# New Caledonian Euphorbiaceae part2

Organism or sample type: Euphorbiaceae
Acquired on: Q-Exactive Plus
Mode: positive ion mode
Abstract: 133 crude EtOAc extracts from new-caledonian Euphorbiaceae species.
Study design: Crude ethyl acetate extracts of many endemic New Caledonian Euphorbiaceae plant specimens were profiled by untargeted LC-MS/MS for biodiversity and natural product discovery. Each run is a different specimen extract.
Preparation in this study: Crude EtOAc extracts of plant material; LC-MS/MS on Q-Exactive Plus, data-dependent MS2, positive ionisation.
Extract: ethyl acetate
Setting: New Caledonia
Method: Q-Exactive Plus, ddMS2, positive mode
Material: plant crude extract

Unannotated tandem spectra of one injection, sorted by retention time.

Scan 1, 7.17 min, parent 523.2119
* 271.060 : 27
* 289.071 : 4
* 341.102 : 100
* 342.105 : 14
* 359.112 : 22
* 360.116 : 3
* 375.122 : 42
* 376.126 : 7
* 445.164 : 54
* 446.167 : 11

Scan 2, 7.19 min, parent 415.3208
* 69.070 : 39
* 81.070 : 66
* 83.086 : 27
* 93.070 : 41
* 95.086 : 100
* 105.070 : 43
* 107.086 : 71
* 109.101 : 66
* 119.085 : 43
* 121.101 : 74
* 123.117 : 37
* 125.096 : 37
* 133.101 : 54
* 135.117 : 43
* 145.101 : 40
* 147.117 : 34
* 149.132 : 42
* 159.116 : 39
* 161.133 : 38
* 165.055 : 80
* 173.133 : 35
* 187.148 : 27

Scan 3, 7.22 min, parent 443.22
* 57.070 : 20
* 69.070 : 50
* 81.070 : 52
* 83.086 : 37
* 93.070 : 26
* 95.086 : 100
* 105.070 : 20
* 107.086 : 43
* 109.101 : 68
* 119.086 : 36
* 121.101 : 57
* 123.117 : 37
* 133.101 : 38
* 135.117 : 44
* 137.133 : 24
* 145.101 : 20
* 147.117 : 29
* 149.132 : 32
* 159.116 : 23
* 161.132 : 25
* 175.148 : 19
* 177.164 : 17

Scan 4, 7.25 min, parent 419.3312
* 55.055 : 13
* 69.070 : 53
* 95.086 : 13
* 97.065 : 17
* 97.101 : 22
* 111.117 : 37
* 137.133 : 13
* 169.101 : 19
* 171.117 : 37
* 179.143 : 46
* 183.117 : 12
* 197.132 : 18
* 211.148 : 13
* 267.210 : 100
* 268.214 : 13
* 281.190 : 20
* 309.222 : 14
* 321.257 : 21
* 323.237 : 73
* 335.236 : 14
* 349.252 : 29
* 419.331 : 31

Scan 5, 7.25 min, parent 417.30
* 81.070 : 32
* 85.029 : 20
* 93.070 : 24
* 95.086 : 60
* 107.086 : 43
* 109.101 : 68
* 111.044 : 100
* 119.086 : 36
* 121.101 : 46
* 123.117 : 20
* 133.101 : 62
* 135.117 : 23
* 147.117 : 34
* 149.132 : 19
* 159.117 : 24
* 161.132 : 25
* 163.148 : 19
* 175.112 : 19
* 187.148 : 31
* 189.163 : 29
* 193.122 : 23
* 205.159 : 23

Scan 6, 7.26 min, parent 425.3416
* 69.071 : 27
* 81.070 : 48
* 93.070 : 23
* 95.086 : 100
* 105.070 : 20
* 107.086 : 56
* 109.102 : 70
* 119.086 : 36
* 121.101 : 53
* 123.117 : 29
* 133.101 : 49
* 135.117 : 38
* 137.132 : 22
* 147.117 : 39
* 149.132 : 26
* 161.132 : 32
* 163.148 : 20
* 165.091 : 22
* 173.133 : 20
* 177.164 : 22
* 189.164 : 44
* 203.180 : 36

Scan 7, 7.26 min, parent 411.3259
* 69.071 : 22
* 81.070 : 55
* 83.086 : 24
* 93.070 : 29
* 95.086 : 100
* 107.086 : 65
* 109.101 : 65
* 119.086 : 29
* 121.101 : 70
* 123.117 : 26
* 133.101 : 38
* 135.117 : 42
* 137.132 : 17
* 147.117 : 42
* 149.132 : 28
* 161.132 : 46
* 163.148 : 60
* 175.148 : 25
* 177.164 : 31
* 189.164 : 60
* 203.179 : 44
* 217.195 : 18

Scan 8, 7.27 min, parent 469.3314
* 69.071 : 32
* 81.070 : 27
* 95.086 : 53
* 107.086 : 30
* 109.102 : 38
* 111.117 : 29
* 119.085 : 19
* 121.101 : 40
* 123.117 : 25
* 133.101 : 22
* 137.133 : 38
* 147.117 : 18
* 173.133 : 19
* 177.163 : 24
* 219.138 : 17
* 269.226 : 19
* 283.242 : 33
* 322.265 : 30
* 409.310 : 100
* 410.313 : 23
* 423.325 : 24
* 469.331 : 35

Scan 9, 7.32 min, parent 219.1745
* 53.039 : 5
* 69.071 : 6
* 81.034 : 77
* 81.070 : 7
* 93.070 : 4
* 95.086 : 8
* 105.070 : 4
* 107.086 : 7
* 109.065 : 4
* 109.102 : 5
* 111.117 : 4
* 121.101 : 7
* 123.081 : 4
* 123.117 : 52
* 124.120 : 4
* 135.117 : 4
* 145.102 : 5
* 159.117 : 6
* 161.133 : 7
* 163.112 : 4
* 201.164 : 6
* 219.174 : 100

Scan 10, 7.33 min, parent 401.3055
* 67.055 : 9
* 69.070 : 21
* 81.070 : 28
* 83.086 : 9
* 93.070 : 7
* 95.086 : 36
* 107.086 : 12
* 109.101 : 21
* 121.102 : 10
* 123.117 : 8
* 135.117 : 8
* 147.117 : 7
* 149.096 : 17
* 149.133 : 9
* 159.117 : 8
* 161.132 : 7
* 163.112 : 14
* 165.091 : 100
* 177.091 : 13
* 191.107 : 11
* 205.122 : 12
* 283.263 : 11

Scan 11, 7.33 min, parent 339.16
* 132.996 : 16
* 144.996 : 15
* 155.016 : 13
* 159.011 : 23
* 167.016 : 17
* 169.031 : 21
* 171.011 : 20
* 172.991 : 35
* 173.027 : 18
* 174.990 : 12
* 176.985 : 59
* 181.032 : 12
* 184.991 : 12
* 185.027 : 17
* 187.006 : 44
* 189.006 : 18
* 191.001 : 100
* 201.022 : 19
* 203.001 : 13
* 205.017 : 23
* 213.022 : 16
* 227.037 : 21

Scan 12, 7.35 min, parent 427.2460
* 109.102 : 3
* 167.105 : 80
* 189.017 : 17
* 301.143 : 9
* 315.122 : 100
* 316.125 : 11
* 340.277 : 3
* 381.318 : 8
* 427.247 : 51

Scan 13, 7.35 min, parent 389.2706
* 57.071 : 10
* 69.071 : 14
* 71.086 : 10
* 149.024 : 100
* 150.027 : 16

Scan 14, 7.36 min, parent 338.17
* 131.000 : 21
* 143.001 : 17
* 153.021 : 18
* 155.000 : 15
* 157.016 : 27
* 165.021 : 20
* 167.037 : 22
* 169.016 : 26
* 170.995 : 47
* 171.032 : 19
* 172.991 : 21
* 174.990 : 64
* 176.985 : 29
* 182.996 : 14
* 183.032 : 14
* 185.011 : 50
* 187.006 : 24
* 189.006 : 100
* 191.001 : 47
* 199.026 : 23
* 203.021 : 22
* 225.042 : 22

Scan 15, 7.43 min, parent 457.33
* 81.071 : 12
* 95.086 : 23
* 107.086 : 16
* 109.102 : 21
* 121.102 : 19
* 123.117 : 13
* 135.117 : 11
* 137.133 : 19
* 147.117 : 12
* 161.133 : 9
* 165.128 : 47
* 191.180 : 8
* 193.123 : 100
* 194.126 : 8
* 299.237 : 13
* 351.305 : 11
* 369.316 : 45
* 370.320 : 10
* 393.316 : 9
* 411.326 : 21
* 439.321 : 53
* 440.324 : 12

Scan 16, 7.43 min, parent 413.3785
* 57.071 : 47
* 69.071 : 78
* 71.086 : 47
* 81.070 : 89
* 83.086 : 41
* 95.086 : 93
* 97.102 : 36
* 105.070 : 49
* 107.086 : 50
* 109.102 : 63
* 119.086 : 35
* 121.102 : 51
* 123.117 : 39
* 133.101 : 48
* 135.117 : 43
* 145.101 : 40
* 147.117 : 44
* 159.117 : 100
* 161.133 : 55
* 173.133 : 56
* 213.164 : 41
* 395.367 : 42

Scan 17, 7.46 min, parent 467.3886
* 55.055 : 24
* 69.070 : 47
* 81.070 : 41
* 83.086 : 47
* 95.086 : 75
* 97.102 : 100
* 107.086 : 48
* 109.101 : 84
* 119.086 : 30
* 121.101 : 52
* 123.117 : 51
* 125.096 : 71
* 133.101 : 38
* 135.117 : 35
* 145.101 : 26
* 147.117 : 30
* 159.117 : 35
* 161.132 : 23
* 171.138 : 31
* 173.132 : 28
* 201.164 : 28
* 215.179 : 21

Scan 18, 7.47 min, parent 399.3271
* 69.071 : 10
* 81.070 : 24
* 93.070 : 9
* 95.086 : 26
* 97.065 : 95
* 107.086 : 16
* 109.065 : 100
* 109.102 : 26
* 119.086 : 11
* 121.101 : 18
* 123.081 : 10
* 123.117 : 11
* 127.112 : 10
* 133.101 : 15
* 135.117 : 16
* 145.101 : 8
* 147.117 : 14
* 149.133 : 12
* 159.117 : 10
* 161.132 : 12
* 163.148 : 9
* 175.148 : 9

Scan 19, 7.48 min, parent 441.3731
* 69.071 : 35
* 81.070 : 56
* 83.086 : 21
* 93.070 : 31
* 95.086 : 100
* 105.070 : 18
* 107.086 : 55
* 109.101 : 74
* 119.086 : 34
* 121.101 : 57
* 123.117 : 40
* 133.101 : 37
* 135.117 : 50
* 137.133 : 42
* 147.117 : 43
* 149.133 : 33
* 159.117 : 21
* 161.133 : 32
* 163.148 : 25
* 175.148 : 30
* 189.164 : 28
* 203.179 : 25

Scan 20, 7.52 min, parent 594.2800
* 447.216 : 4
* 460.225 : 14
* 461.232 : 18
* 462.236 : 6
* 492.254 : 4
* 505.220 : 8
* 506.222 : 4
* 533.255 : 100
* 534.258 : 63
* 535.262 : 8
* 564.236 : 4
* 594.279 : 54

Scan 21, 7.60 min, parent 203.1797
* 55.055 : 5
* 57.071 : 5
* 69.071 : 8
* 81.071 : 19
* 83.086 : 4
* 91.055 : 5
* 93.070 : 9
* 95.086 : 42
* 105.070 : 25
* 107.086 : 29
* 109.102 : 30
* 119.086 : 34
* 121.102 : 14
* 123.117 : 6
* 133.102 : 38
* 145.102 : 6
* 147.117 : 69
* 148.120 : 5
* 160.122 : 5
* 161.133 : 31
* 175.148 : 9
* 203.180 : 100

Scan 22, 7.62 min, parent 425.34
* 69.071 : 41
* 81.071 : 60
* 93.070 : 26
* 95.050 : 30
* 95.086 : 100
* 107.086 : 61
* 109.102 : 89
* 111.081 : 31
* 119.086 : 33
* 121.102 : 76
* 123.117 : 85
* 133.101 : 32
* 135.117 : 61
* 137.096 : 53
* 137.133 : 58
* 147.117 : 33
* 149.133 : 38
* 161.133 : 39
* 163.148 : 28
* 187.148 : 27
* 215.180 : 27
* 229.196 : 34

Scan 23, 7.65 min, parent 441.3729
* 67.055 : 21
* 69.071 : 30
* 81.071 : 49
* 93.070 : 38
* 95.086 : 100
* 105.070 : 42
* 107.086 : 62
* 109.102 : 71
* 119.086 : 50
* 121.102 : 67
* 123.117 : 29
* 133.101 : 40
* 135.117 : 49
* 147.117 : 45
* 149.133 : 27
* 159.117 : 26
* 161.133 : 38
* 163.148 : 21
* 175.148 : 29
* 189.164 : 21
* 191.180 : 61
* 203.180 : 29

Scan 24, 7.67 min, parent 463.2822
* 64.006 : 4
* 64.010 : 8
* 69.070 : 3
* 81.070 : 4
* 95.086 : 4
* 131.047 : 6
* 355.224 : 91
* 356.228 : 16
* 463.280 : 100

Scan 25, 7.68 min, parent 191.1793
* 55.055 : 12
* 69.070 : 32
* 81.070 : 17
* 83.086 : 20
* 93.070 : 28
* 95.086 : 86
* 97.102 : 13
* 107.086 : 51
* 109.101 : 46
* 121.101 : 100
* 122.105 : 6
* 123.117 : 9
* 131.086 : 6
* 133.101 : 10
* 135.081 : 14
* 135.117 : 82
* 136.120 : 7
* 145.101 : 9
* 149.132 : 21
* 163.111 : 8
* 173.096 : 7
* 191.179 : 100

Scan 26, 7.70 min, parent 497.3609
* 81.070 : 13
* 89.060 : 25
* 93.071 : 10
* 95.086 : 22
* 107.086 : 11
* 109.102 : 18
* 119.086 : 21
* 121.101 : 14
* 133.101 : 15
* 135.117 : 11
* 147.117 : 12
* 175.111 : 11
* 189.164 : 100
* 190.167 : 13
* 215.143 : 24
* 229.159 : 46
* 231.174 : 8
* 233.154 : 32
* 247.169 : 23
* 397.272 : 13
* 465.333 : 18
* 497.361 : 29

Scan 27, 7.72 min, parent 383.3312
* 67.055 : 23
* 69.070 : 27
* 81.070 : 71
* 93.070 : 36
* 95.086 : 100
* 105.070 : 37
* 107.086 : 65
* 109.101 : 63
* 119.086 : 54
* 121.101 : 66
* 123.117 : 32
* 133.101 : 45
* 135.117 : 52
* 147.117 : 46
* 149.133 : 61
* 159.117 : 25
* 161.132 : 63
* 163.148 : 45
* 175.148 : 46
* 189.164 : 24
* 191.179 : 37
* 203.180 : 28

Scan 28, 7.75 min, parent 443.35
* 67.055 : 11
* 69.071 : 17
* 81.070 : 33
* 83.050 : 14
* 83.086 : 20
* 93.070 : 15
* 95.086 : 37
* 97.065 : 100
* 107.086 : 23
* 109.065 : 94
* 109.102 : 34
* 119.086 : 14
* 121.101 : 21
* 123.081 : 11
* 123.117 : 15
* 133.101 : 23
* 135.117 : 25
* 147.117 : 18
* 149.133 : 15
* 161.133 : 14
* 175.148 : 10
* 383.294 : 20

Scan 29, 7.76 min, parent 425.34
* 81.071 : 58
* 85.065 : 45
* 93.070 : 36
* 95.086 : 78
* 107.086 : 55
* 109.102 : 94
* 119.086 : 37
* 121.102 : 100
* 133.101 : 61
* 135.117 : 47
* 145.101 : 29
* 147.117 : 43
* 149.133 : 38
* 159.117 : 40
* 161.133 : 44
* 163.148 : 26
* 173.133 : 32
* 175.148 : 50
* 187.148 : 39
* 201.164 : 42
* 215.180 : 25
* 295.242 : 57

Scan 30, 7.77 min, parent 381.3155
* 81.070 : 58
* 93.070 : 42
* 95.086 : 100
* 105.070 : 41
* 107.086 : 69
* 109.102 : 70
* 119.086 : 55
* 121.101 : 72
* 133.101 : 63
* 135.117 : 51
* 145.101 : 45
* 147.117 : 54
* 149.132 : 36
* 159.117 : 58
* 161.133 : 75
* 163.148 : 37
* 173.133 : 44
* 175.148 : 52
* 187.148 : 35
* 189.164 : 63
* 201.164 : 34
* 381.315 : 45
